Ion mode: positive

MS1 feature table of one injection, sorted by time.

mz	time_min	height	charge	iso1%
499.472	17.55	3.8e1	-	-
676.626	17.56	1.4e2	-	-
559.457	17.56	1.3e2	-	-
674.617	17.56	1.2e2	-	-
539.501	17.56	1.1e2	-	-
497.453	17.56	9.8e1	-	-
617.539	17.56	9.5e1	-	-
616.442	17.56	9.5e1	-	-
462.380	17.56	9.0e1	-	-
421.328	17.56	9.0e1	-	-
470.443	17.56	6.2e1	-	-
612.607	17.56	6.1e1	-	-
367.307	17.56	5.7e1	-	-
667.637	17.56	5.6e1	-	-
352.288	17.56	4.7e1	-	-
430.307	17.56	4.4e1	-	-
671.529	17.56	1.2e2	-	-
449.365	17.56	8.7e1	-	-
381.308	17.56	6.9e1	-	-
541.532	17.56	5.7e1	-	-
698.579	17.57	1.3e2	-	-
664.628	17.57	1.2e2	-	-
540.425	17.57	7.1e1	-	-
569.542	17.57	6.8e1	-	-
527.508	17.57	6.4e1	-	-
747.546	17.57	6.2e1	-	-
768.640	17.57	5.9e1	-	-
458.341	17.57	4.7e1	-	-
469.387	17.58	1.3e2	-	-
512.393	17.58	1.3e2	-	-
493.419	17.58	1.3e2	-	-
527.404	17.58	9.8e1	-	-
746.529	17.58	8.9e1	-	-
583.563	17.58	7.2e1	-	-
706.678	17.58	7.0e1	-	-
444.328	17.58	4.9e1	-	-
182.184	17.58	4.3e1	-	-
764.503	17.58	4.1e1	-	-
487.359	17.59	1.3e2	-	-
637.575	17.59	1.3e2	-	-
661.594	17.59	1.0e2	-	-
547.359	17.59	7.7e1	-	-
744.539	17.59	7.0e1	-	-
411.345	17.59	6.9e1	-	-
523.830	17.59	6.0e1	-	-
788.580	17.59	4.9e1	-	-
584.591	17.59	4.7e1	-	-
536.144	17.59	3.3e1	-	-
485.358	17.60	1.3e2	-	-
623.591	17.60	1.1e2	-	-
527.413	17.60	1.0e2	-	-
649.600	17.60	9.3e1	-	-
102.088	17.60	7.7e1	-	-
596.466	17.60	7.4e1	-	-
751.486	17.60	6.7e1	-	-
497.365	17.60	5.4e1	-	-
542.537	17.60	4.5e1	-	-
777.188	17.61	1.3e2	-	-
778.191	17.61	1.2e2	-	-
790.210	17.61	9.1e1	-	-
663.431	17.61	8.3e1	-	-
577.373	17.61	8.1e1	-	-
229.134	17.61	5.9e1	-	-
383.315	17.61	5.6e1	-	-
763.502	17.61	5.0e1	-	-
145.983	17.61	4.9e1	-	-
257.130	17.61	3.4e1	-	-
217.100	17.61	1.3e2	-	-
313.225	17.61	1.2e2	-	-
429.299	17.61	1.2e2	-	-
539.506	17.61	9.9e1	-	-
555.535	17.61	7.0e1	-	-
672.506	17.61	6.7e1	-	-
561.366	17.61	5.9e1	-	-
619.422	17.62	8.8e1	-	-
730.653	17.62	7.4e1	-	-
413.259	17.62	6.7e1	-	-
621.397	17.62	6.3e1	-	-
457.330	17.62	6.0e1	-	-
359.221	17.62	5.6e1	-	-
355.274	17.62	3.8e1	-	-
523.473	17.63	1.3e2	-	-
666.612	17.63	1.2e2	-	-
443.315	17.63	1.2e2	-	-
415.284	17.63	1.1e2	-	-
688.621	17.63	1.1e2	-	-
707.463	17.63	7.6e1	-	-
696.583	17.63	7.4e1	-	-
474.364	17.63	7.0e1	-	-
677.467	17.63	6.0e1	-	-
591.376	17.63	5.8e1	-	-
532.344	17.63	5.0e1	-	-
473.344	17.64	1.4e2	-	-
584.469	17.64	1.3e2	-	-
459.325	17.64	1.3e2	-	-
443.317	17.64	1.1e2	1	40
657.537	17.64	1.1e2	-	-
698.584	17.64	1.0e2	-	-
568.430	17.64	5.8e1	-	-
816.595	17.64	4.0e1	-	-
505.416	17.65	1.3e2	-	-
621.564	17.65	1.2e2	-	-
654.555	17.65	1.2e2	-	-
641.526	17.65	1.1e2	-	-
467.413	17.65	9.5e1	-	-
448.366	17.65	7.6e1	-	-
726.608	17.65	7.1e1	-	-
470.453	17.65	6.0e1	-	-
525.393	17.65	5.6e1	-	-
607.552	17.66	1.3e2	-	-
640.529	17.66	1.2e2	-	-
569.442	17.66	1.1e2	-	-
611.486	17.66	8.6e1	-	-
704.646	17.66	7.5e1	-	-
661.472	17.66	7.5e1	-	-
486.383	17.66	7.0e1	-	-
553.514	17.67	1.2e2	-	-
423.341	17.67	8.2e1	-	-
575.390	17.67	8.0e1	-	-
737.567	17.67	7.8e1	-	-
740.605	17.67	7.6e1	-	-
322.282	17.67	7.5e1	-	-
611.595	17.67	6.9e1	-	-
675.488	17.67	6.9e1	-	-
609.478	17.67	6.0e1	-	-
358.257	17.67	4.6e1	-	-
627.509	17.67	1.1e2	-	-
447.337	17.67	9.9e1	-	-
499.375	17.67	9.7e1	-	-
596.463	17.67	8.8e1	-	-
412.361	17.67	4.9e1	-	-
603.525	17.68	1.3e2	-	-
547.464	17.68	1.3e2	-	-
477.391	17.68	1.2e2	-	-
481.422	17.68	1.2e2	-	-
567.526	17.68	1.2e2	-	-
728.588	17.68	1.1e2	-	-
407.315	17.68	1.1e2	-	-
613.488	17.68	1.0e2	-	-
527.404	17.68	1.0e2	-	-
488.385	17.68	1.0e2	-	-
633.574	17.68	9.8e1	-	-
690.644	17.68	9.6e1	-	-
631.559	17.68	9.3e1	-	-
583.450	17.68	8.7e1	-	-
409.338	17.68	8.4e1	-	-
702.508	17.69	9.7e1	-	-
682.571	17.69	9.3e1	-	-
439.370	17.69	8.3e1	-	-
425.360	17.69	8.3e1	-	-
705.485	17.69	7.8e1	-	-
610.149	17.69	5.5e1	-	-
513.496	17.69	4.9e1	-	-
664.632	17.70	1.4e2	-	-
616.545	17.70	1.3e2	-	-
585.461	17.70	1.2e2	-	-
658.592	17.70	1.1e2	-	-
742.610	17.70	9.5e1	-	-
717.529	17.70	7.6e1	-	-
570.560	17.70	6.0e1	-	-
426.381	17.70	5.8e1	-	-
626.626	17.70	4.6e1	-	-
734.705	17.70	4.5e1	-	-
499.380	17.71	1.1e2	-	-
397.332	17.71	9.1e1	-	-
431.315	17.71	9.0e1	-	-
457.336	17.71	6.5e1	-	-
532.342	17.71	5.9e1	-	-
472.358	17.71	5.4e1	-	-
969.571	17.71	5.2e1	-	-
491.405	17.72	1.3e2	-	-
612.510	17.72	1.3e2	-	-
595.558	17.72	1.2e2	-	-
408.337	17.72	1.0e2	-	-
512.485	17.72	1.0e2	-	-
703.521	17.72	8.9e1	-	-
502.398	17.72	8.6e1	-	-
411.346	17.72	8.4e1	-	-
448.358	17.72	7.7e1	-	-
719.519	17.72	6.9e1	-	-
412.367	17.72	5.8e1	-	-
215.119	17.72	5.8e1	-	-
229.132	17.72	4.8e1	-	-
617.533	17.72	1.3e2	-	-
451.378	17.72	1.2e2	-	-
643.532	17.72	1.2e2	-	-
511.467	17.72	1.0e2	-	-
652.638	17.72	8.8e1	-	-
417.293	17.72	7.9e1	-	-
625.601	17.72	7.7e1	-	-
568.444	17.72	7.4e1	-	-
575.402	17.72	7.3e1	-	-
768.639	17.72	6.8e1	-	-
569.553	17.72	5.4e1	-	-
772.569	17.72	5.3e1	-	-
352.283	17.72	4.7e1	-	-
536.144	17.72	3.9e1	-	-
485.365	17.73	1.3e2	-	-
698.581	17.73	1.2e2	-	-
575.500	17.73	1.2e2	-	-
476.393	17.73	1.1e2	-	-
436.364	17.73	8.0e1	-	-
395.324	17.73	7.9e1	-	-
681.545	17.73	7.5e1	-	-
420.334	17.73	7.2e1	-	-
610.159	17.73	7.0e1	-	-
716.519	17.73	6.2e1	-	-
471.351	17.73	6.0e1	-	-
673.608	17.73	5.5e1	-	-
557.439	17.74	1.4e2	-	-
619.557	17.74	1.3e2	-	-
527.409	17.74	1.2e2	-	-
217.097	17.74	1.1e2	-	-
712.594	17.74	1.1e2	-	-
567.537	17.74	1.1e2	-	-
515.402	17.74	1.1e2	-	-
498.477	17.74	9.1e1	-	-
898.733	17.74	8.9e1	-	-
541.416	17.74	8.4e1	-	-
500.396	17.74	7.2e1	-	-
434.354	17.74	7.2e1	-	-
716.659	17.74	7.0e1	-	-
457.329	17.74	6.1e1	-	-
788.577	17.74	5.2e1	-	-
539.393	17.74	5.0e1	-	-
698.188	17.74	4.5e1	-	-
708.471	17.74	4.4e1	-	-
403.277	17.74	4.0e1	-	-
685.173	17.74	3.4e1	-	-
530.432	17.75	1.4e2	-	-
599.485	17.75	1.3e2	-	-
419.311	17.75	1.3e2	-	-
273.159	17.75	1.3e2	-	-
516.415	17.75	1.1e2	-	-
540.416	17.75	8.5e1	-	-
422.345	17.75	7.9e1	-	-
391.276	17.75	7.6e1	-	-
652.532	17.75	6.8e1	-	-
470.444	17.75	6.8e1	-	-
405.297	17.75	6.6e1	-	-
229.136	17.75	5.9e1	-	-
527.512	17.75	5.7e1	-	-
556.555	17.75	5.3e1	-	-
543.428	17.76	1.3e2	-	-
685.560	17.76	1.3e2	-	-
495.437	17.76	1.3e2	-	-
633.563	17.76	1.2e2	-	-
559.457	17.76	1.2e2	-	-
674.615	17.76	1.2e2	-	-
645.567	17.76	9.5e1	-	-
696.597	17.76	8.6e1	-	-
368.292	17.76	7.4e1	-	-
711.574	17.76	7.1e1	-	-
469.339	17.76	6.9e1	-	-
903.686	17.76	4.7e1	-	-
493.423	17.77	1.3e2	-	-
503.400	17.77	1.3e2	-	-
547.467	17.77	1.3e2	-	-
421.331	17.77	1.2e2	-	-
473.353	17.77	1.2e2	-	-
479.406	17.77	1.2e2	-	-
453.391	17.77	1.2e2	-	-
525.488	17.77	1.2e2	-	-
407.320	17.77	1.1e2	-	-
459.334	17.77	1.1e2	-	-
688.632	17.77	9.2e1	-	-
322.284	17.77	8.0e1	-	-
425.362	17.77	7.5e1	-	-
675.631	17.77	6.0e1	-	-
354.274	17.77	5.0e1	-	-
442.407	17.77	4.6e1	-	-
475.375	17.78	1.4e2	-	-
641.514	17.78	1.1e2	-	-
411.340	17.78	1.1e2	-	-
443.320	17.78	1.0e2	-	-
447.343	17.78	9.5e1	-	-
435.348	17.78	8.9e1	-	-
338.328	17.78	4.8e1	-	-
794.648	17.78	4.5e1	-	-
481.422	17.78	1.2e2	-	-
450.382	17.78	9.0e1	-	-
394.324	17.78	7.3e1	-	-
647.582	17.79	1.0e2	-	-
416.777	17.81	9.7e1	-	-
731.532	17.81	6.1e1	-	-
421.778	17.82	1.2e2	-	-
275.878	17.82	1.2e2	-	-
137.967	17.83	7.3e1	-	-
173.960	17.84	8.0e1	-	-
189.961	17.84	5.0e1	-	-
313.892	17.85	3.9e1	-	-
282.904	17.86	6.8e1	-	-
338.867	17.86	3.4e1	-	-
153.985	17.86	3.2e1	-	-
242.880	17.87	3.6e1	-	-
156.968	17.88	9.9e1	-	-
277.854	17.88	9.6e1	-	-
420.782	17.88	4.1e1	-	-
250.969	17.88	3.4e1	-	-
130.007	17.89	1.1e2	-	-
126.964	17.89	5.3e1	-	-
105.961	17.89	5.1e1	-	-
298.873	17.89	3.9e1	-	-
307.868	17.89	3.7e1	-	-
147.967	17.90	1.2e2	1	17
169.975	17.91	1.1e2	-	-
171.990	17.91	1.1e2	-	-
275.883	17.91	9.5e1	-	-
102.012	17.91	6.9e1	-	-
453.764	17.91	6.7e1	-	-
153.000	17.91	6.3e1	-	-
404.783	17.91	5.6e1	-	-
180.987	17.91	5.5e1	-	-
267.883	17.91	3.1e1	-	-
253.832	17.91	3.1e1	-	-
110.518	17.92	8.8e1	-	-
138.995	17.92	5.5e1	-	-
109.019	17.92	4.7e1	-	-
297.874	17.93	1.2e2	-	-
406.769	17.93	4.8e1	-	-
143.040	17.93	3.5e1	-	-
597.614	17.93	3.5e1	-	-
129.956	17.93	3.5e1	-	-
494.785	17.94	6.1e1	-	-
176.973	17.94	3.6e1	-	-
304.881	17.94	1.3e2	-	-
288.880	17.94	6.9e1	-	-
305.879	17.94	4.8e1	-	-
246.928	17.94	3.7e1	-	-
525.687	17.94	3.6e1	-	-
254.854	17.95	7.4e1	-	-
131.971	17.95	3.8e1	-	-
371.780	17.95	3.7e1	-	-
263.860	17.96	6.7e1	-	-
260.870	17.96	5.5e1	-	-
152.995	17.96	5.0e1	-	-
140.961	17.96	4.2e1	-	-
481.698	17.96	4.1e1	-	-
176.969	17.96	3.6e1	-	-
114.966	17.97	1.2e2	-	-
247.936	17.97	7.3e1	-	-
126.961	17.97	5.5e1	-	-
276.888	17.98	7.4e1	-	-
509.701	17.98	4.3e1	-	-
361.780	17.98	3.6e1	-	-
509.694	17.99	5.2e1	-	-
143.959	18.00	7.1e1	-	-
117.935	18.00	3.2e1	-	-
480.697	18.00	6.6e1	-	-
112.955	18.00	3.9e1	-	-
125.965	18.01	4.5e1	-	-
155.992	18.01	4.2e1	-	-
263.863	18.02	5.6e1	-	-
126.966	18.03	5.2e1	-	-
318.781	18.04	7.2e1	-	-
481.705	18.04	4.9e1	-	-
146.974	18.04	3.5e1	-	-
145.932	18.05	5.2e1	-	-
140.954	18.05	4.5e1	-	-
112.960	18.05	4.4e1	-	-
143.958	18.06	6.5e1	-	-
244.865	18.07	4.8e1	-	-
143.039	18.07	3.7e1	-	-
230.879	18.07	3.1e1	-	-
305.889	18.08	4.1e1	-	-
112.956	18.09	3.6e1	-	-
125.962	18.09	3.5e1	-	-
453.763	18.10	4.2e1	-	-
169.974	18.11	4.1e1	-	-
130.006	18.15	3.7e1	-	-
182.978	18.20	1.4e2	1	17
408.775	18.21	3.9e1	-	-
117.937	18.21	3.1e1	-	-
102.012	18.27	3.5e1	-	-
114.966	18.29	5.8e1	-	-
145.929	18.30	4.2e1	-	-
287.879	18.37	3.8e1	-	-
117.933	18.39	3.9e1	-	-
182.972	18.43	6.4e1	-	-
246.859	18.46	6.0e1	-	-
258.880	18.48	4.6e1	-	-
145.933	18.49	4.9e1	-	-
258.875	18.56	4.2e1	-	-
145.928	18.58	5.0e1	-	-
146.936	18.76	5.9e1	-	-
157.997	18.76	3.2e1	-	-
146.937	18.82	5.4e1	-	-
186.950	18.82	3.7e1	-	-
145.928	18.85	5.2e1	-	-
117.933	18.90	5.6e1	-	-
186.955	18.91	3.2e1	-	-
143.956	18.98	5.2e1	-	-
143.959	19.07	4.8e1	-	-
163.938	19.11	3.5e1	-	-
128.950	19.17	4.8e1	-	-
143.955	19.18	4.3e1	-	-
130.968	19.27	4.5e1	1	13
145.931	19.39	5.6e1	-	-
